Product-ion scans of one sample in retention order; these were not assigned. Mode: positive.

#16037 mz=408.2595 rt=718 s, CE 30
strong (>30%): 50.5596 68.3503 89.0602 93.7502 155.7771 258.6758 359.0644

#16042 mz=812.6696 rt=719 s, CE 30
strong (>30%): 184.0733
medium (5-30%): 185.0766 186.0776
weak (<5%): 86.0963 124.9995

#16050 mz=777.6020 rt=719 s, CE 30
strong (>30%): 184.0732 353.3066 637.5163
medium (5-30%): 95.0854

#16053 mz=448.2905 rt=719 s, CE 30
strong (>30%): 64.1581 66.8828 88.1116 208.9037

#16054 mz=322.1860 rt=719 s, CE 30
strong (>30%): 60.1744 95.1898 165.4092 242.2515 295.4114

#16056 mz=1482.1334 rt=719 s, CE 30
strong (>30%): 184.0732
medium (5-30%): 274.7062 355.7417 587.5029

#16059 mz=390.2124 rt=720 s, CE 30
strong (>30%): 149.0228
medium (5-30%): 63.3576 85.8012 250.4896

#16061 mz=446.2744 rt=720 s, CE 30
strong (>30%): 66.5886 82.3243 242.1835 320.0786 386.7176

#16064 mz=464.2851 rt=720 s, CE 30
strong (>30%): 55.9881 72.8824 217.9692 394.0534

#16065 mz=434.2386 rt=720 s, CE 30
strong (>30%): 54.9894 70.4069 82.2843 85.7343 104.0533 273.7896

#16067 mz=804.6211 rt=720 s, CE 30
strong (>30%): 184.0728
medium (5-30%): 107.0475 377.0975 663.7432

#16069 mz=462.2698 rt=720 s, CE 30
strong (>30%): 88.1114 98.0513 170.0228 277.2261

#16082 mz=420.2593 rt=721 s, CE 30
strong (>30%): 89.5681 130.9643 245.1793 368.8112

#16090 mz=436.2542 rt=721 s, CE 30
strong (>30%): 108.8892 149.0235 191.9814 263.8358

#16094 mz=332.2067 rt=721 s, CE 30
strong (>30%): 88.9313 136.6894 169.0866 225.6651 241.0886

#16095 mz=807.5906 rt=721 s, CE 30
strong (>30%): 184.0731
medium (5-30%): 86.0963 146.9822 624.5048
weak (<5%): 104.1070 155.8238 591.5313 763.2501

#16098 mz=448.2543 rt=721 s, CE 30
strong (>30%): 62.9643 73.9837 84.9659 95.8695 195.8218

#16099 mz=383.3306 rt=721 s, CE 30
strong (>30%): 383.3308
medium (5-30%): 50.7222 69.6390 101.1516 357.1366

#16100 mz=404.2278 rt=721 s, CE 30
strong (>30%): 121.7078 174.9552 207.2813 220.4792 240.6267 267.2468 275.6540 381.2992

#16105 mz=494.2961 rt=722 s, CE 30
strong (>30%): 73.5516 77.2165 78.6198 104.6589 118.6327 121.1158 280.3140 318.6495

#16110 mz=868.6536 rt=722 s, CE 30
strong (>30%): 184.0732
medium (5-30%): 810.5942
weak (<5%): 125.0006

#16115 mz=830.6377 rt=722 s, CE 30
strong (>30%): 184.0731
medium (5-30%): 602.5260 647.5020 772.5833
weak (<5%): 515.7462 546.6005

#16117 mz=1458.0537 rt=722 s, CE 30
strong (>30%): 575.5018 601.5179
medium (5-30%): 184.0718 235.7848 306.2817 506.0230 602.5251

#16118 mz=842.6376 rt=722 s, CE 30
strong (>30%): 184.0733
medium (5-30%): 143.8764 205.9553 354.3531 399.3091 429.4257 430.0768 500.7538

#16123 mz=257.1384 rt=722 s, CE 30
strong (>30%): 135.8989

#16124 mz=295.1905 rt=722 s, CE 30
strong (>30%): 62.0993 143.7850 209.3419

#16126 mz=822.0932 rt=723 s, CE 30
strong (>30%): 184.0733
weak (<5%): 86.0963 124.9996

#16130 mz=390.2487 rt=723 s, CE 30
strong (>30%): 149.0231
medium (5-30%): 71.0855 134.8604 369.1537

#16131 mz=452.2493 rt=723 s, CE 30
strong (>30%): 65.3124 77.4244 78.2504 96.0824 109.9392 116.3563

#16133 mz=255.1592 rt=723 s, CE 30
strong (>30%): 58.3634 58.8659 62.0494 62.2318 65.1412 98.6554 111.0447 155.2221 191.1059

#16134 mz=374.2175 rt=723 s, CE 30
strong (>30%): 102.6982 108.8364 180.3119

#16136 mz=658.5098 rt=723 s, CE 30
strong (>30%): 89.0598 128.0962 128.1106 133.0864 174.8702 177.1131 236.8094 400.1718

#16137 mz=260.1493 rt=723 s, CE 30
strong (>30%): 57.8877 65.0596 85.6067 108.4884 148.8255

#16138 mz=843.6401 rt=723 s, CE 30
strong (>30%): 146.9820 639.5388 661.5170 785.5081
medium (5-30%): 102.1278 184.0733 278.8872

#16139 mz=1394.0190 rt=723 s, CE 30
strong (>30%): 537.4878 571.6485 575.5015
medium (5-30%): 163.9708 784.5323 823.5605

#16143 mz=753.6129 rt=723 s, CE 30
strong (>30%): 184.0732
weak (<5%): 86.0962 124.9997 185.0761 613.5190 753.6158

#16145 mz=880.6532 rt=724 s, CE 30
strong (>30%): 184.0732
medium (5-30%): 822.6059
weak (<5%): 185.0750 410.1265

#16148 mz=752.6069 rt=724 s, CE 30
strong (>30%): 184.0732
weak (<5%): 86.0965 124.9996

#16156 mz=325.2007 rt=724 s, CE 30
strong (>30%): 54.5286 88.0312 154.6211

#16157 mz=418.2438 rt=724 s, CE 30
strong (>30%): 59.7451 78.1455 86.1705 120.4051 150.3668 291.7106

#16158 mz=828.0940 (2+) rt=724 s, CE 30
strong (>30%): 184.0730
medium (5-30%): 162.4637 185.0774 252.5150 463.8153 607.4809 649.5190 1390.4856

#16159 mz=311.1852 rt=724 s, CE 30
strong (>30%): 57.4917 115.1765 238.5600

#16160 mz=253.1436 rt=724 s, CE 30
strong (>30%): 126.0557 158.1638 190.8270 253.1427

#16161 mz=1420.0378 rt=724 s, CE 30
strong (>30%): 537.4886 563.5058 575.5015 601.5153
medium (5-30%): 184.0749 209.2074 1264.6748

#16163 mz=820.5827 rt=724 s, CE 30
strong (>30%): 184.0733
medium (5-30%): 96.1232 104.3291 115.1931 134.3616 277.2056

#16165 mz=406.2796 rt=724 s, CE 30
strong (>30%): 79.0391 113.0607 145.8581 319.3458

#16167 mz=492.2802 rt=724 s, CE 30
strong (>30%): 84.3446 84.6392 87.4147 97.3075 128.4052 203.5011 264.9284 323.0540

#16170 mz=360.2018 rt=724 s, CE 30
strong (>30%): 102.3063 146.6786 254.9513 265.8843 279.4683 293.4843

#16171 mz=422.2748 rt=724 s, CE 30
strong (>30%): 55.4678 282.8505 328.2057

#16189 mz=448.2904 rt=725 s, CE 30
strong (>30%): 51.9855 88.1118 89.0439 99.0815 116.0904 182.8944 318.7885

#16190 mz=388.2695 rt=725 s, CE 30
strong (>30%): 59.0404 63.9833 67.0971 88.1118 371.2064

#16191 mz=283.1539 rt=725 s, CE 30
strong (>30%): 64.9048 65.1021 77.7568 123.0804

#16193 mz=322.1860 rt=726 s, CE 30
strong (>30%): 80.0464 102.4473 193.2388 220.2737 265.4535

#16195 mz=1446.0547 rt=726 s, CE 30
strong (>30%): 563.5042 564.5049 601.5186 602.5218

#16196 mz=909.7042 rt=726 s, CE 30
strong (>30%): 100.8573 184.0747 193.2459 289.9081

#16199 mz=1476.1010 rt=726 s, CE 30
strong (>30%): 184.0732
medium (5-30%): 185.0780
weak (<5%): 215.1698 378.1896 734.5638 850.8521 1472.9437

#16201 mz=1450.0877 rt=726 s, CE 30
strong (>30%): 184.0726
medium (5-30%): 151.6433 203.4159 332.6050 677.5334 751.5560

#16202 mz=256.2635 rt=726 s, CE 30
strong (>30%): 256.2631
medium (5-30%): 76.8423 89.8158 111.0815 136.2736 148.4106 195.7097

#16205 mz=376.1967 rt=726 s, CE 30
strong (>30%): 134.5130 135.6329 264.1128

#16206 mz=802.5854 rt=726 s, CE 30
strong (>30%): 184.0733 575.5089
medium (5-30%): 603.5373

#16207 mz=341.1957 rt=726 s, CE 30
strong (>30%): 60.6403 109.4588 145.8193 198.9232 261.9690

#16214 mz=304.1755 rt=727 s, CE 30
strong (>30%): 60.0206 65.6312 151.9960 166.4913 233.5623

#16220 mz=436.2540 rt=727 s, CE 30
strong (>30%): 149.0238 165.0703 183.0995 286.8506 343.0534

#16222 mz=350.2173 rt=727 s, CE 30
strong (>30%): 60.0687 60.5567 79.9303 93.5432 130.3103 143.2833

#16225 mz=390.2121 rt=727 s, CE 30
strong (>30%): 149.0232
medium (5-30%): 57.0695 71.0852 77.8744

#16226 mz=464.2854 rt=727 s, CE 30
strong (>30%): 51.5642 73.9478 75.8707 111.8212

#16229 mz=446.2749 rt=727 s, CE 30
strong (>30%): 55.5242 67.3312 80.0054 88.1120 90.0675 102.4292 103.3044 115.6539 125.2274

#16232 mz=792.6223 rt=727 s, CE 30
strong (>30%): 184.0731
medium (5-30%): 734.5675
weak (<5%): 207.8273 338.6764 519.4072

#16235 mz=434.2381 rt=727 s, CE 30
strong (>30%): 151.0666 277.7705 324.0130 414.9109

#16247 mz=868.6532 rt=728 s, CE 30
strong (>30%): 184.0732
medium (5-30%): 810.5967
weak (<5%): 117.8920 186.0941 469.8772 473.7015 661.3600

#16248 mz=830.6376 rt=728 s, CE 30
strong (>30%): 184.0731
medium (5-30%): 772.5823
weak (<5%): 146.9828 602.5233 647.5047

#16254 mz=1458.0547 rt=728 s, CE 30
strong (>30%): 184.0732 575.5002 601.5214
medium (5-30%): 241.8641 373.9203 405.9115 480.2871 1246.9624 1385.0287 1399.9537

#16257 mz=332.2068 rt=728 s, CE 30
strong (>30%): 55.6325 71.1525 124.6436 169.0853 180.9408

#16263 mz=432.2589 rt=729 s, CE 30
strong (>30%): 73.4012 88.1119 143.0425

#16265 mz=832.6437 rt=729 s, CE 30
strong (>30%): 146.9816 649.5164 773.5087
medium (5-30%): 184.0733 185.0772 627.5328 650.5177
weak (<5%): 467.2480 491.2557 628.5347

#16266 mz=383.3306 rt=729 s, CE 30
strong (>30%): 383.3312
medium (5-30%): 50.5512 177.0697 243.6926 251.1246

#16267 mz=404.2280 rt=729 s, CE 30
strong (>30%): 56.0872 70.0874 72.0824 88.1119 95.8938 133.9356 287.3171 302.7961

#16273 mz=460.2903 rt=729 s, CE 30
strong (>30%): 61.9677 88.1120 159.0654 276.7392

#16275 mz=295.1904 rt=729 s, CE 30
strong (>30%): 94.8752 104.1630

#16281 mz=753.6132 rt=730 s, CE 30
strong (>30%): 184.0732
weak (<5%): 86.0963 125.0000 185.0764 613.5192 753.6086

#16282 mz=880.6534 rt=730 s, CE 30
strong (>30%): 184.0732
medium (5-30%): 625.5204 822.6075
weak (<5%): 184.0524 534.3659 622.0754 785.8903

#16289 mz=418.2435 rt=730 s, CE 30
strong (>30%): 51.8808 62.3874 68.1076 68.5837 88.1121 89.6238 145.2441 145.7930

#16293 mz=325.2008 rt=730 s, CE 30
strong (>30%): 123.0806 168.3349

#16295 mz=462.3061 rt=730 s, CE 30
strong (>30%): 62.0201 70.0762 88.1121 169.9242 204.7560

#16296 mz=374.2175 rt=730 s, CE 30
strong (>30%): 50.6515 74.0964 88.1119 88.5487

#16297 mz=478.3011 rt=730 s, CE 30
strong (>30%): 88.1118
medium (5-30%): 61.9995 63.7836 90.3617 111.3912 143.5765 383.1753

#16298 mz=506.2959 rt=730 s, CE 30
strong (>30%): 250.2528
medium (5-30%): 109.1025 109.8946 168.9106 268.2611

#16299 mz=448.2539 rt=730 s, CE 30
strong (>30%): 88.1120
medium (5-30%): 127.6541 151.2701 162.4329 200.8946 357.8603

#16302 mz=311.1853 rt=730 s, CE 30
strong (>30%): 95.3766 95.3843 147.9017

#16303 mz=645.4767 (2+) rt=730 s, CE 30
strong (>30%): 137.8007 141.1140 340.3234 645.4750 868.5522 1032.6460

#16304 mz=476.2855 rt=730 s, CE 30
strong (>30%): 88.1119 101.0146 222.5244

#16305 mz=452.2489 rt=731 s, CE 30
strong (>30%): 61.4616 66.4486 73.1183 74.0969 133.0866 142.2198 182.8604

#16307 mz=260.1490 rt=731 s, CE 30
strong (>30%): 63.9005 82.0333 88.5291 198.7548 250.5757

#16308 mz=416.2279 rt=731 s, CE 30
strong (>30%): 65.0376 69.5519 73.4822 83.3018 83.7361 88.1117 107.5771 161.6414

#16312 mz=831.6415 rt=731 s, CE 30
strong (>30%): 146.9819 184.0730 649.5181
medium (5-30%): 185.0764 627.5373 773.5159
weak (<5%): 239.7777 491.2599

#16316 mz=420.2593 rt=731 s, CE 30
strong (>30%): 57.9860 70.9225 191.9748 279.1812

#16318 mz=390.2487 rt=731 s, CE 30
strong (>30%): 149.0231
medium (5-30%): 57.0697 88.1116 167.0340

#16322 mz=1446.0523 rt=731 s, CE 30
strong (>30%): 223.0034 563.5030 564.5126 601.5251 602.5238

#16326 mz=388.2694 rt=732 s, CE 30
strong (>30%): 88.1117
medium (5-30%): 52.9660 56.5920 59.3898 76.1741 77.1433 211.5442

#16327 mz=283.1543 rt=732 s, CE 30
strong (>30%): 54.5837 57.4895 91.7256 96.8239 100.7757 117.2654 125.1831 133.8301

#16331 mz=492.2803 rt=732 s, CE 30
strong (>30%): 59.0604 76.9587 98.9869 102.1277 164.8207

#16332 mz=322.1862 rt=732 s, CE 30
strong (>30%): 79.6730 159.2428 292.8474 292.9598 294.3804

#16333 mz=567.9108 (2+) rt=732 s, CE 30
strong (>30%): 123.1168 367.3068 367.8093 368.3532 467.8606 468.3588 485.2862 567.9130
medium (5-30%): 202.1069 685.3969

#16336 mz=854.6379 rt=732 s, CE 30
strong (>30%): 184.0727
medium (5-30%): 133.0569 319.8672 595.3129 796.5903

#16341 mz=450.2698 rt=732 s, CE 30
strong (>30%): 72.4096 88.1120 247.7151 289.2613 427.5869

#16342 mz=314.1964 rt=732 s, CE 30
strong (>30%): 55.3209 62.0658 67.3967 79.7276 100.4454 111.8053 149.2650 169.2240 173.2598 278.2270

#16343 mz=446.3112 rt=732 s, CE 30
strong (>30%): 88.1120 102.1278
medium (5-30%): 74.9829 79.0382 93.1264 121.8562 215.8688 299.8199 304.3588

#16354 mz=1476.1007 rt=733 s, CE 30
strong (>30%): 184.0731
medium (5-30%): 154.9963 286.1126 308.9456 370.1461 371.3198

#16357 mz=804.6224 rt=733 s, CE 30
strong (>30%): 184.0731
medium (5-30%): 746.5654
weak (<5%): 120.9729 138.0421 185.0751

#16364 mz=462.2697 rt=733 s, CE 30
strong (>30%): 59.0489 59.0604 88.1119 98.0608 226.1792

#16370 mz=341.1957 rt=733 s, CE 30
strong (>30%): 54.1804 58.3428 99.3401 102.6610 117.7306 155.8613 180.5244 242.7451

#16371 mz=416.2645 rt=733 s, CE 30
strong (>30%): 62.2566 62.6658 65.7689 88.1117 129.9294 157.7631

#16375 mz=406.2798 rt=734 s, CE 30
strong (>30%): 56.2836 74.2071 88.1120 120.0867 180.3990 225.1807

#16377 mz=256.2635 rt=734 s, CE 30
strong (>30%): 256.2631
medium (5-30%): 69.4913 72.4363 98.2452 159.3282

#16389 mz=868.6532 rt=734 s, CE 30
strong (>30%): 184.0731
medium (5-30%): 623.0050

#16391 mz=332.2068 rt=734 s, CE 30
strong (>30%): 59.9079 88.1119 167.2111 169.0876 226.2547

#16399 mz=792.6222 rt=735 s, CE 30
strong (>30%): 184.0726
medium (5-30%): 202.1068 449.3893 483.5080

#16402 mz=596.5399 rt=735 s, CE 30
strong (>30%): 63.4747 82.7526 148.1211 186.5185 234.4568 345.2650

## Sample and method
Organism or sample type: Caenorhabditis elegans
MS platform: Thermo Orbitrap ID-X Tribrid
Method: positive mode lipidomics, C18
Medium: NGM plates with OP50, 51 mM NaCl
Time: day 1 adult
Material: whole worms (day 1 adults)
Genotype: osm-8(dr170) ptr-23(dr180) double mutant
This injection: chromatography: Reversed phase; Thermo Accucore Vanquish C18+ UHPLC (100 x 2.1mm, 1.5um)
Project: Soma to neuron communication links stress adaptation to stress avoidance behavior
